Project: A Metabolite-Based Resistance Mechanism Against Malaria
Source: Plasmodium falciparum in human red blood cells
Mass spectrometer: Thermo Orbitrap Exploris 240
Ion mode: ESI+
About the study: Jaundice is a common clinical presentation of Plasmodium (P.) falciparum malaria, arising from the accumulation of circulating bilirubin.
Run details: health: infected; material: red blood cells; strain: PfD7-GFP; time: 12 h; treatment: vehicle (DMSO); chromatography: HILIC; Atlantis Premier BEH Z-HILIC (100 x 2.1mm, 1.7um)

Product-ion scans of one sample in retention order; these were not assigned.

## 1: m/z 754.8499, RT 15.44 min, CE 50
strong (>30%): 153.4535 283.1656 393.1467 369.8942

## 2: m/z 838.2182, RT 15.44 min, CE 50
strong (>30%): 110.0714 533.5361 690.3246 345.8641 95.0607

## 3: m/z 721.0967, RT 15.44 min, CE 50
strong (>30%): 5466.6143 1793.1852 729.3937

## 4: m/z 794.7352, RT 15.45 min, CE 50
strong (>30%): 110.0721 356.4105 391.5526 120.0810

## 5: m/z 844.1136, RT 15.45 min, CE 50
strong (>30%): 767.4365 654.3636 419.0107 758.8919

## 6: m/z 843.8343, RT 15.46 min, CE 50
strong (>30%): 767.4453 654.3546 656.3682 768.4551 553.3112 467.1898 759.6717 773.6851

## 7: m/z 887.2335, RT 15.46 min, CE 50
strong (>30%): 110.0710 129.1027 120.0807
medium (5-30%): 228.4350 222.5908 107.5023

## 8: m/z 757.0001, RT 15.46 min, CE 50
strong (>30%): 654.3611 467.1931

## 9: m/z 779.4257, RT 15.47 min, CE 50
strong (>30%): 609.8217 477.9375

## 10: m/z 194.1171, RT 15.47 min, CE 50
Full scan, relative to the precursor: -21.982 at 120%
strong (>30%): 135.0438 194.1180 58.0652
medium (5-30%): 107.0490 105.9713

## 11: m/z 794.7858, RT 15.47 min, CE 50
strong (>30%): 110.0712 407.8006 392.2250 704.8928 292.0127 144.0197

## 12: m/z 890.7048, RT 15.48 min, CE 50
strong (>30%): 767.4417 654.3553 553.3105 467.1899 637.3319 772.4278 768.4492 866.5107 655.3627 749.4373 813.4216
medium (5-30%): 524.2484 820.4792 656.3703 839.4488 750.4410 772.9235 538.2281 554.2966 726.3832 476.2639 542.2872

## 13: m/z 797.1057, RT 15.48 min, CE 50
strong (>30%): 654.3594 767.4432 467.1902 553.3053 768.4489 538.2252 637.3347
medium (5-30%): 772.4271 693.3856 750.4365 749.4378 425.2174 466.2795 773.9289 708.3516 400.1605 655.3655 728.9092 593.3361 449.2545 530.3005 441.1947 606.9852 656.3721 772.9258 727.3915 494.2773 566.2903

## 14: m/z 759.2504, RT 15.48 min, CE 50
strong (>30%): 655.8071 656.3595 718.3061 659.8610

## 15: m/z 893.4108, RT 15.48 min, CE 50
strong (>30%): 767.4470 878.4502 868.4868 654.3693 441.4854 754.7653 413.1117

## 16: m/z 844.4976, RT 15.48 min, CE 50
strong (>30%): 750.9077 562.2731 445.2274

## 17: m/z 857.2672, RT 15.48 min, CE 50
strong (>30%): 533.6386

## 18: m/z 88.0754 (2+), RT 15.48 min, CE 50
strong (>30%): 88.0757 70.0650
medium (5-30%): 43.0180 82.8592

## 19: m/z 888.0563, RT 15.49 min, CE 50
strong (>30%): 110.0712
medium (5-30%): 120.0813 304.4401 800.5844

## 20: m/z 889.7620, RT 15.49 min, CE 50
strong (>30%): 866.5137 654.3577

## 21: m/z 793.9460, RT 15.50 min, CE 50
strong (>30%): 446.1155 448.0248 426.7163 743.2897 707.7708 527.3414 591.5656 572.1015 647.8049 780.1878 485.5685 522.0442 415.6157 787.1153

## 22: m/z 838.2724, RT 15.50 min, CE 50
strong (>30%): 110.0712 505.7064 111.8947 331.6222

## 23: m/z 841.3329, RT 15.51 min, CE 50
strong (>30%): 654.3572 767.4426 553.3095 768.4474 655.3643 772.4278 820.4744 749.4433 467.1907
medium (5-30%): 656.3644 524.2515 466.2723 538.2213 813.4267 737.4120 772.9250 546.2586 750.4379 726.3831 637.3247 821.4760 497.2167 554.2951 693.3848 417.2104 621.3456 720.3873 773.4194

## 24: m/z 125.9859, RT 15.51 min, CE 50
strong (>30%): 108.0447 84.9593 106.9726

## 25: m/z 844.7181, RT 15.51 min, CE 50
strong (>30%): 767.4442 841.5767 412.4207

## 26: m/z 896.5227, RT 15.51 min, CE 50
strong (>30%): 892.3530 577.3390 888.6840 670.3670 654.3594

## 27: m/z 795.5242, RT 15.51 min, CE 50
strong (>30%): 110.0714 129.1029 106.9300 84.0805 724.1362 291.7090 536.0821 420.1031 96.0631 652.0971 305.8759 111.8796 164.1377

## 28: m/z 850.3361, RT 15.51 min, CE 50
strong (>30%): 661.8893 654.3628 827.4233 537.1408

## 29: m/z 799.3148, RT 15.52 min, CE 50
strong (>30%): 762.4260 595.3555

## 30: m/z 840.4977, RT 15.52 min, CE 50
strong (>30%): 767.4409 654.3572 768.4454 706.3958 553.3058 494.2878
